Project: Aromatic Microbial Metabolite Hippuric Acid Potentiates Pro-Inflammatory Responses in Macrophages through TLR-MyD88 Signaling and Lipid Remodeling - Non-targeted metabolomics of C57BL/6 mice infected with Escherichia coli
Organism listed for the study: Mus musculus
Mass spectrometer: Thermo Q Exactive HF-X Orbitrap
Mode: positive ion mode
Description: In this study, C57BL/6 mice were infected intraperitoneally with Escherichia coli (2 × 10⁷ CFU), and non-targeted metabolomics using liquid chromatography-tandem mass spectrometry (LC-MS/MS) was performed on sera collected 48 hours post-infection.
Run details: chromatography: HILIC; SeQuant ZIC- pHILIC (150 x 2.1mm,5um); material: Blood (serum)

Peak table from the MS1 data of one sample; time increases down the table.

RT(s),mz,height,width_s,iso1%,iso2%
1290,194.0849,1.9e6,5,-,-
1291,262.1248,1.1e5,265,-,-
1292,168.1235,5.1e6,19,-,-
1292,124.0972,3.3e6,126,-,-
1296,83.0606,1.2e6,174,-,-
1296,105.0702,1.8e5,62,-,-
1299,217.1076,4.7e6,31,-,-
1299,173.0813,1.5e6,24,-,-
1299,100.0760,1.4e6,398,-,-
1304,168.1235,5.2e6,7,-,-
1304,194.0851,2.3e6,15,-,-
1305,217.1076,4.3e6,8,-,-
1305,173.0813,1.2e6,13,-,-
1306,117.0702,2.0e5,23,-,-
1307,168.1235,5.0e6,10,-,-
1307,171.1133,4.7e6,7,-,-
1307,167.1476,1.0e5,97,-,-
1312,194.0851,2.3e6,8,-,-
1316,194.0850,2.3e6,5,-,-
1317,211.1334,1.1e5,300,-,-
1319,171.1132,4.8e6,11,-,-
1319,141.1138,3.8e6,43,-,-
1321,114.0940,1.5e5,41,-,-
1330,114.0942,1.4e5,7,-,-
1331,212.1015,1.1e5,24,-,-
1333,194.0850,2.7e6,10,-,-
1333,212.0907,1.2e5,23,-,-
1336,141.1138,4.4e6,17,-,-
1338,212.1012,1.1e5,8,-,-
1339,152.1285,4.4e6,32,-,-
1339,194.0850,2.9e6,6,-,-
1342,429.0893,1.1e5,238,-,-
1348,194.0850,3.0e6,10,-,-
1348,173.0812,1.2e6,43,-,-
1349,212.1009,1.2e5,24,-,-
1350,162.1129,4.7e5,7,-,-
1350,212.0896,1.4e5,107,-,-
1353,200.2377,1.3e5,39,-,-
1356,168.1234,5.2e6,46,-,-
1358,130.1594,3.9e6,89,-,-
1358,194.0851,3.2e6,10,-,-
1362,105.0702,1.9e5,63,-,-
1363,141.1277,1.1e5,14,-,-
1366,168.1234,5.1e6,9,-,-
1368,277.0954,1.2e5,165,-,-
1369,174.1605,2.0e5,142,-,-
1370,213.0949,1.0e5,27,-,-
1371,88.0760,5.0e6,11,-,-
1376,217.1076,4.5e6,22,-,-
1379,200.1286,1.0e5,213,-,-
1380,213.0942,1.1e5,22,-,-
1381,194.0850,3.5e6,25,-,-
1382,212.0990,2.8e5,10,-,-
1382,240.1711,1.1e5,99,-,-
1384,194.1373,1.1e5,57,-,-
1384,187.0969,1.1e5,227,-,-
1388,168.1234,5.3e6,21,-,-
1388,217.1075,4.4e6,13,-,-
1390,194.0850,3.7e6,9,-,-
1392,173.0813,1.4e6,54,-,-
1394,152.1285,4.4e6,26,-,-
1394,212.1012,1.6e5,29,-,-
1401,114.0892,1.5e5,25,-,-
1404,217.1076,4.6e6,18,-,-
1404,194.0851,4.0e6,11,-,-
1404,212.0900,1.8e5,23,-,-
1405,88.0760,5.0e6,27,-,-
1406,256.1911,1.0e5,42,-,-
1409,144.9825,1.5e6,264,-,-
1410,124.0972,3.1e6,31,-,-
1412,142.1109,1.0e5,55,-,-
1417,194.0851,4.2e6,11,-,-
1417,127.0756,3.6e5,14,-,-
1418,105.0701,1.8e5,10,-,-
1419,114.0931,3.4e5,8,-,-
1419,212.0900,1.9e5,30,-,-
1419,114.0942,1.7e5,18,-,-
1419,135.0989,1.1e5,52,-,-
1420,217.1075,4.6e6,26,-,-
1420,213.0945,1.3e5,10,-,-
1420,611.1856,1.0e5,32,-,-
1421,212.1016,1.4e5,18,-,-
1426,194.0850,4.2e6,7,-,-
1426,105.0701,2.1e5,16,-,-
1428,236.2224,1.1e5,52,-,-
1429,141.1138,5.0e6,94,-,-
1429,149.1176,2.1e6,279,-,-
1431,251.0005,1.1e5,38,-,-
1431,137.0461,1.1e5,159,-,-
1435,212.0900,1.8e5,30,-,-
1436,194.0850,4.7e6,15,-,-
1436,152.1285,4.4e6,8,-,-
1437,141.1138,5.0e6,8,-,-
1438,171.1106,1.2e5,17,-,-
1438,264.2538,1.1e5,112,-,-
1439,114.0940,1.3e5,14,-,-
1441,190.1078,2.7e6,94,-,-
1442,118.0865,2.7e6,66,-,-
1443,141.1138,5.1e6,15,-,-
1443,217.1075,4.9e6,6,-,-
1443,83.0606,1.2e6,154,-,-
1444,150.0917,1.1e5,46,-,-
1445,212.1012,1.8e5,44,-,-
1445,200.1286,1.1e5,76,-,-
1450,88.0759,5.0e6,36,-,-
1452,194.0850,4.7e6,9,-,-
1455,141.1138,5.0e6,8,-,-
1455,73.0650,1.5e6,302,-,-
1458,124.0971,3.2e6,28,-,-
1459,217.1075,4.8e6,21,-,-
1459,173.0812,1.4e6,24,-,-
1460,149.1176,2.0e6,52,-,-
1460,265.1803,1.1e5,46,-,-
1461,61.0400,2.2e6,131,-,-
1462,144.1023,1.1e5,328,-,-
1463,234.1341,2.6e6,200,-,-
1463,105.0701,2.0e5,28,-,-
1463,191.0537,1.1e5,10,-,-
1465,194.0851,5.1e6,22,-,-
1466,190.1078,2.8e6,22,-,-
1467,217.1075,4.7e6,5,-,-
1467,152.1285,4.3e6,22,-,-
1470,257.1793,1.0e5,181,-,-
1471,217.1076,4.9e6,7,-,-
1474,98.0967,1.2e5,241,-,-
1475,88.0760,5.3e6,27,-,-
1475,173.0813,1.4e6,21,-,-
1475,212.0909,2.3e5,21,-,-
1476,105.0701,1.9e5,14,-,-
1476,154.0866,1.1e5,252,-,-
1479,190.1078,2.8e6,5,-,-
1482,141.1138,5.2e6,23,-,-
1483,105.0701,1.6e5,9,-,-
1483,114.0940,1.5e5,18,-,-
1486,217.1076,5.0e6,18,-,-
1486,208.1912,1.0e5,156,-,-
1487,130.0502,1.2e5,149,-,-
1488,212.0896,2.1e5,72,-,-
1490,190.1079,3.1e6,11,-,-
1492,105.0701,2.0e5,14,-,-
1493,88.0760,5.1e6,9,-,-
1493,214.1265,1.0e5,14,-,-
1494,152.1285,4.4e6,18,-,-
1494,61.0400,2.3e6,35,-,-
1501,118.0866,2.9e6,46,-,-
1502,190.1078,3.2e6,13,-,-
1502,127.0757,3.8e5,59,-,-
1503,217.1074,4.9e6,6,-,-
1503,152.1284,4.3e6,6,-,-
1504,173.0813,1.5e6,38,-,-
1504,105.0700,1.6e5,7,-,-
1510,268.1548,1.2e5,72,-,-
1511,152.1284,4.3e6,10,-,-
1512,105.0700,1.8e5,5,-,-
1513,212.0991,3.2e5,8,-,-
1517,105.0700,2.3e5,5,-,-
1517,219.0479,1.0e5,67,-,-
1518,149.1176,2.1e6,19,-,-
1519,217.1075,4.9e6,26,-,-
1519,104.0725,1.9e5,15,-,-
1521,118.0865,3.0e6,26,-,-
1525,190.1078,3.4e6,16,-,-
1527,406.2229,1.1e5,26,-,-
1527,278.2482,1.0e5,54,-,-
1528,88.0759,5.3e6,16,-,-
1529,152.1284,4.3e6,5,-,-
1529,61.0399,2.2e6,26,-,-
1533,190.1078,3.5e6,7,-,-
1533,61.0400,2.1e6,6,-,-
1534,152.1285,4.2e6,9,-,-
1534,173.0812,1.4e6,19,-,-
1540,105.0701,1.8e5,13,-,-
1541,217.1075,5.1e6,11,-,-
1542,149.1176,2.0e6,19,-,-
1542,212.0996,4.2e5,14,-,-
1542,212.1027,2.7e5,8,-,-
1545,104.0728,1.6e5,26,-,-
1550,190.1078,3.5e6,18,-,-
